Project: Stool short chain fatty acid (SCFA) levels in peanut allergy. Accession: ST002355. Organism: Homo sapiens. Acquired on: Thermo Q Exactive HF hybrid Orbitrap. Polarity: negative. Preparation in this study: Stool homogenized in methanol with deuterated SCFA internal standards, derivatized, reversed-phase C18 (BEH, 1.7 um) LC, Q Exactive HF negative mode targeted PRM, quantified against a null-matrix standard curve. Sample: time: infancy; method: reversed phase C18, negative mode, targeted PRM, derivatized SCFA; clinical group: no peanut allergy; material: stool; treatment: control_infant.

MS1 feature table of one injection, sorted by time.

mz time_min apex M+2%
261.1345 6.27 6.6e3 -
349.1156 6.27 5.6e3 -
343.8937 6.27 4.6e3 -
267.0464 6.27 4.2e3 -
244.8881 6.27 4.5e3 -
433.8369 6.27 4.2e3 -
398.8869 6.28 4.3e3 -
309.0844 6.28 1.5e4 -
377.0718 6.28 9.0e3 -
290.8988 6.29 5.5e3 -
191.9301 6.29 4.3e3 -
204.9365 6.30 4.3e3 -
322.1523 6.31 1.6e4 -
376.0142 6.31 1.5e4 -
376.0919 6.31 1.1e4 -
296.0889 6.31 1.0e4 -
378.0119 6.31 9.3e3 -
376.0823 6.31 9.1e3 -
491.0249 6.31 6.8e3 -
379.0009 6.31 6.4e3 -
267.8481 6.31 5.1e3 -
390.9017 6.31 4.4e3 -
411.9902 6.31 7.2e3 -
396.0507 6.31 6.9e3 -
245.1030 6.31 5.9e3 -
469.0429 6.31 4.9e3 -
382.0792 6.31 4.1e3 -
291.1102 6.32 2.4e4 -
157.8716 6.32 8.0e3 -
320.9038 6.32 6.4e3 -
264.0628 6.32 4.7e3 -
340.8864 6.32 4.4e3 -
423.0376 6.32 4.0e3 -
323.1000 6.33 1.2e4 -
235.9903 6.33 1.1e4 -
174.9965 6.33 8.1e3 -
352.8725 6.33 7.7e3 -
320.1182 6.33 6.9e3 -
181.0156 6.33 6.0e3 -
347.1372 6.33 6.0e3 -
207.9840 6.33 5.1e3 -
210.9495 6.33 4.9e3 -
489.8714 6.33 4.7e3 -
335.1001 6.33 7.0e3 -
180.9229 6.33 6.5e3 -
291.0739 6.33 5.3e3 -
352.1290 6.33 4.6e3 -
342.9477 6.33 3.9e3 -
437.0929 6.33 4.4e3 -
249.0302 6.33 4.3e3 -
289.8858 6.33 3.9e3 -
211.9079 6.33 3.9e3 -
336.8910 6.33 3.9e3 -
196.9435 6.34 4.9e3 -
284.9248 6.34 4.3e3 -
180.8124 6.34 4.5e3 -
279.1107 6.35 1.9e4 -
430.1712 6.35 8.0e3 -
398.1603 6.35 4.0e3 -
393.1036 6.36 1.2e4 -
250.0471 6.36 7.2e3 -
319.8879 6.36 4.5e3 -
350.0609 6.36 4.5e3 -
171.0193 6.36 3.9e3 -
376.1822 6.36 6.2e3 -
396.0663 6.37 6.4e3 -
303.9322 6.37 4.5e3 -
271.0649 6.37 3.9e3 -
201.1128 6.38 4.2e3 -
334.8808 6.38 4.2e3 -
154.9729 6.39 1.1e4 -
380.1038 6.39 6.8e3 -
287.0234 6.39 5.4e3 -
327.8595 6.39 4.3e3 -
312.1396 6.39 9.1e3 -
395.9088 6.39 4.3e3 -
356.8881 6.39 4.1e3 -
157.0861 6.39 4.4e3 -
264.9094 6.39 4.0e3 -
191.9310 6.40 4.8e3 -
243.9561 6.40 3.9e3 -
235.8621 6.41 9.9e3 -
388.1002 6.41 8.6e3 -
231.8711 6.41 4.5e3 -
159.8859 6.41 4.2e3 -
196.9465 6.42 1.5e4 -
157.8716 6.42 8.6e3 -
252.0262 6.42 8.0e3 -
365.8893 6.42 6.7e3 -
398.8868 6.42 4.7e3 -
248.8911 6.42 4.6e3 -
267.0464 6.42 3.9e3 -
320.8864 6.42 5.1e3 -
239.0536 6.42 4.2e3 -
174.9143 6.43 7.3e3 -
159.9810 6.43 6.7e3 -
208.9605 6.43 4.0e3 -
176.8835 6.43 4.0e3 -
268.0941 6.44 1.2e4 -
382.0872 6.44 6.9e3 -
295.8819 6.44 4.5e3 -
314.0997 6.44 5.6e3 -
155.9306 6.44 4.3e3 -
249.0311 6.44 4.1e3 -
377.8578 6.44 3.9e3 -
191.1444 6.45 5.5e3 -
420.8599 6.45 4.4e3 -
274.9605 6.45 4.0e3 -
362.1474 6.45 1.3e4 -
191.9288 6.45 4.2e3 -
360.0453 6.46 1.2e4 -
310.0684 6.46 4.5e3 -
239.1287 6.46 4.1e3 -
216.0129 6.46 4.0e3 -
235.9909 6.47 9.9e3 -
174.9968 6.47 7.4e3 -
322.8870 6.47 6.9e3 -
181.0161 6.47 5.6e3 -
268.9072 6.47 4.6e3 -
438.8742 6.47 4.0e3 -
285.0804 6.48 1.1e4 -
174.9144 6.48 8.1e3 -
335.1001 6.48 4.8e3 -
321.9118 6.48 4.0e3 -
327.0585 6.49 2.5e4 -
388.1114 6.49 2.3e4 -
172.9364 6.49 4.8e3 -
237.9075 6.49 4.8e3 -
277.0944 6.49 4.4e3 -
186.1130 6.49 4.1e3 -
342.9477 6.49 4.0e3 -
389.8917 6.49 3.9e3 -
361.9620 6.49 1.5e4 -
363.9598 6.49 9.2e3 -
265.0600 6.49 4.8e3 -
220.0725 6.50 1.2e4 -
300.0394 6.50 8.1e3 -
364.9487 6.50 5.8e3 -
461.1683 6.50 1.1e4 -
400.0378 6.50 5.9e3 -
377.8441 6.50 5.2e3 -
154.9319 6.50 4.6e3 -
159.8685 6.50 4.5e3 -
160.9819 6.50 4.0e3 -
291.8747 6.51 4.3e3 -
298.1046 6.52 6.0e3 -
340.8863 6.52 4.5e3 -
387.1149 6.52 4.1e3 -
393.8498 6.52 3.9e3 -
235.9910 6.52 9.8e3 -
412.0978 6.52 7.7e3 -
174.9966 6.52 7.6e3 -
224.9129 6.52 4.1e3 -
181.9168 6.53 5.3e3 -
261.8925 6.54 4.1e3 -
267.9089 6.54 1.2e4 -
265.8511 6.54 7.9e3 -
180.8120 6.55 4.4e3 -
180.8127 6.56 4.4e3 -
390.9017 6.56 4.2e3 -
206.0568 6.56 1.9e4 -
208.9605 6.56 4.2e3 -
235.9902 6.56 9.9e3 -
160.9146 6.56 4.7e3 -
227.0382 6.56 4.4e3 -
377.1946 6.56 4.3e3 -
249.0304 6.56 4.1e3 -
241.9136 6.56 3.9e3 -
157.8715 6.57 7.9e3 -
163.8966 6.57 6.7e3 -
187.9339 6.57 6.2e3 -
181.0158 6.57 5.8e3 -
491.1877 6.57 5.6e3 -
180.9228 6.57 5.4e3 -
336.0412 6.57 4.3e3 -
368.0714 6.57 4.1e3 -
314.8740 6.57 3.9e3 -
179.0343 6.57 6.3e3 -
359.8528 6.59 4.3e3 -
195.0657 6.61 4.9e3 -
295.8819 6.61 4.5e3 -
171.0193 6.61 4.2e3 -
196.9464 6.61 1.5e4 -
157.8714 6.61 8.5e3 -
280.9194 6.61 4.3e3 -
336.9720 6.62 1.2e4 -
274.0602 6.62 5.8e3 -
337.1158 6.62 4.0e3 -
334.9742 6.62 1.7e4 -
301.0791 6.62 1.3e4 -
257.1031 6.62 9.8e3 -
199.0971 6.62 8.4e3 -
362.1473 6.62 5.6e3 -
306.0709 6.63 1.5e4 -
300.9193 6.63 4.3e3 -
225.0616 6.63 4.0e3 -
271.1189 6.63 3.9e3 -
380.1579 6.64 3.9e3 -
314.0996 6.64 6.5e3 -
268.0941 6.65 1.9e4 -
235.9908 6.65 8.9e3 -
174.9962 6.65 6.9e3 -
220.0725 6.65 6.2e3 -
181.0156 6.65 5.3e3 -
455.2152 6.66 1.8e4 -
409.2095 6.66 8.1e3 -
354.8960 6.66 3.9e3 -
299.1151 6.66 2.0e4 -
343.8673 6.66 1.4e4 -
359.9461 6.66 9.9e3 -
299.9346 6.66 7.9e3 -
377.9510 6.67 1.2e4 -
171.0192 6.67 5.0e3 -
310.9628 6.67 4.6e3 -
235.9916 6.68 8.3e3 -
174.9973 6.68 6.1e3 -
198.9660 6.68 4.4e3 -
154.8976 6.68 4.9e3 -
356.8881 6.69 4.4e3 -
492.8058 6.69 4.1e3 -
402.1169 6.69 6.8e3 -
284.1415 6.69 5.5e3 -
389.8918 6.69 4.3e3 -
294.9854 6.69 4.1e3 -
499.2167 6.70 5.9e3 -
422.2082 6.70 5.8e3 -
267.0464 6.70 4.0e3 -
239.1287 6.70 3.9e3 -
257.9087 6.70 3.9e3 -
432.2367 6.71 2.3e4 -
386.2314 6.71 1.5e4 -
449.2272 6.71 8.9e3 -
297.0478 6.71 5.7e3 -
323.0998 6.71 4.6e3 -
489.8713 6.71 4.4e3 -
171.1019 6.71 4.4e3 -
256.9207 6.71 4.2e3 -
235.0493 6.71 1.2e4 -
180.8124 6.71 4.7e3 -
270.0289 6.72 1.3e4 -
334.0814 6.72 9.6e3 -
344.1100 6.72 9.3e3 -
329.8387 6.72 7.2e3 -
331.9507 6.72 5.5e3 -
361.1005 6.72 4.4e3 -
385.8738 6.72 3.9e3 -
423.2002 6.72 9.6e3 -
186.8874 6.72 4.3e3 -
172.9364 6.72 4.0e3 -
248.8908 6.73 4.2e3 -
327.8595 6.73 3.9e3 -
394.0505 6.73 8.1e3 -
325.9066 6.73 4.0e3 -
377.8441 6.73 4.0e3 -
178.0615 6.74 7.0e3 -
196.9434 6.74 4.4e3 -
433.8369 6.74 4.4e3 -
193.9262 6.74 4.2e3 -
238.0468 6.74 9.5e3 -
166.9260 6.74 8.0e3 -
478.1493 6.75 1.0e4 -
304.0708 6.75 1.0e4 -
331.0898 6.75 7.4e3 -
364.1565 6.75 3.9e3 -
391.8971 6.75 3.9e3 -
440.1902 6.76 5.8e3 -
180.9229 6.76 5.8e3 -
212.0197 6.76 5.0e3 -
491.1875 6.76 2.0e4 -
377.1945 6.76 2.0e4 -
249.0316 6.76 6.2e3 -
394.1192 6.77 5.8e3 -
237.9074 6.77 4.5e3 -
255.9219 6.77 6.5e3 -
324.0840 6.77 4.4e3 -
167.0706 6.77 4.2e3 -
196.9464 6.78 1.3e4 -
154.0137 6.78 8.0e3 -
264.0628 6.78 4.7e3 -
224.9129 6.78 4.2e3 -
277.0671 6.78 4.1e3 -
209.0791 6.79 1.6e4 -
280.8984 6.79 4.4e3 -
174.0013 6.79 5.0e3 -
185.0061 6.79 4.3e3 -
337.1158 6.80 8.4e3 -
379.0196 6.80 5.8e3 -
462.8794 6.80 4.8e3 -
258.0384 6.80 4.0e3 -
345.1245 6.80 8.3e3 -
350.1163 6.80 8.0e3 -
489.8713 6.81 4.6e3 -
201.1128 6.81 4.1e3 -
160.9819 6.81 4.1e3 -
397.1250 6.81 7.2e3 -
451.1088 6.81 5.3e3 -
319.8878 6.81 4.1e3 -
235.9909 6.81 9.9e3 -
174.9969 6.81 7.6e3 -
169.8328 6.82 8.7e3 -
301.9345 6.82 4.3e3 -
282.0925 6.83 1.3e4 -
487.1699 6.83 8.5e3 -
219.9309 6.83 4.1e3 -
350.0799 6.83 1.8e4 -
236.0866 6.84 2.2e4 -
318.1054 6.84 7.5e3 -
197.0813 6.84 4.2e3 -
207.0507 6.84 4.8e3 -
165.0297 6.85 1.3e4 -
297.1530 6.85 7.8e3 -
366.0556 6.85 6.2e3 -
347.0610 6.86 1.7e4 -
279.0735 6.86 1.4e4 -
342.0944 6.86 4.6e3 -
433.8368 6.86 4.2e3 -
233.0678 6.86 2.2e4 -
213.1576 6.87 2.6e4 -
320.0501 6.87 1.3e4 -
279.1100 6.87 9.1e3 -
180.9229 6.87 6.1e3 -
259.1194 6.87 5.7e3 -
278.0781 6.87 5.0e3 -
287.9129 6.87 4.7e3 -
226.9005 6.87 4.5e3 -
193.0500 6.87 4.5e3 -
438.8741 6.87 4.4e3 -
320.8910 6.88 6.8e3 -
298.8875 6.89 4.5e3 -
427.8586 6.89 6.6e3 -
323.9094 6.89 6.3e3 -
469.9132 6.89 5.3e3 -
218.9821 6.90 1.0e4 -
433.8714 6.90 9.6e3 -
244.9477 6.90 7.5e3 -
337.8888 6.90 6.9e3 -
393.8497 6.90 6.6e3 -
210.9833 6.90 5.8e3 -
368.8899 6.90 1.2e4 -
396.1677 6.90 1.2e4 -
235.8612 6.90 1.2e4 -
327.9213 6.90 8.6e3 -
292.9868 6.90 7.2e3 -
323.0298 6.90 1.5e4 -
354.0322 6.90 1.1e4 -
311.1689 6.90 9.3e3 -
408.0090 6.90 8.9e3 -
313.0291 6.90 8.7e3 -
401.9256 6.90 8.0e3 -
464.8788 6.90 7.0e3 -
494.0017 6.91 2.4e4 -
230.7659 6.91 1.9e4 -
185.0812 6.91 1.1e4 -
482.1277 6.92 2.5e4 -
170.0975 6.92 2.3e4 -
317.0247 6.92 2.2e4 -
234.7612 6.92 2.0e4 -
415.9855 6.92 1.6e4 -
325.8623 6.92 1.4e4 -
244.9852 6.92 1.1e4 -
288.9366 6.92 1.0e4 -
329.1515 6.92 9.7e3 -
180.9293 6.92 7.8e3 -
289.1202 6.92 1.7e4 -
301.1202 6.92 1.4e4 -
252.0748 6.92 1.2e4 -
394.8912 6.92 1.2e4 -
305.0006 6.92 1.2e4 -
322.9139 6.92 1.0e4 -
349.9948 6.92 9.5e3 -
250.0780 6.93 2.5e4 -
331.0400 6.93 2.4e4 -
324.0839 6.93 2.1e4 -
322.0219 6.93 2.0e4 -
345.1827 6.93 1.6e4 -
197.1087 6.93 1.6e4 -
488.1298 6.93 1.6e4 -
275.0937 6.93 1.5e4 -
480.1273 6.93 1.5e4 -
176.8166 6.93 1.4e4 -
490.1280 6.93 9.9e3 -
174.9142 6.93 8.5e3 -
250.0715 6.93 2.5e4 -
337.9691 6.93 1.8e4 -
228.9026 6.93 1.1e4 -
257.9188 6.93 1.0e4 -
484.1234 6.93 1.0e4 -
389.0245 6.93 9.4e3 -
232.7636 6.94 2.6e4 -
196.9465 6.94 2.1e4 -
388.0113 6.94 1.9e4 -
153.0519 6.94 1.9e4 -
258.1033 6.94 1.7e4 -
424.0191 6.94 1.5e4 -
246.8864 6.94 1.0e4 -
174.9965 6.94 8.8e3 -
424.0614 6.95 2.3e4 -
211.0913 6.95 2.2e4 -
229.1079 6.95 1.5e4 -
169.0912 6.95 1.3e4 -
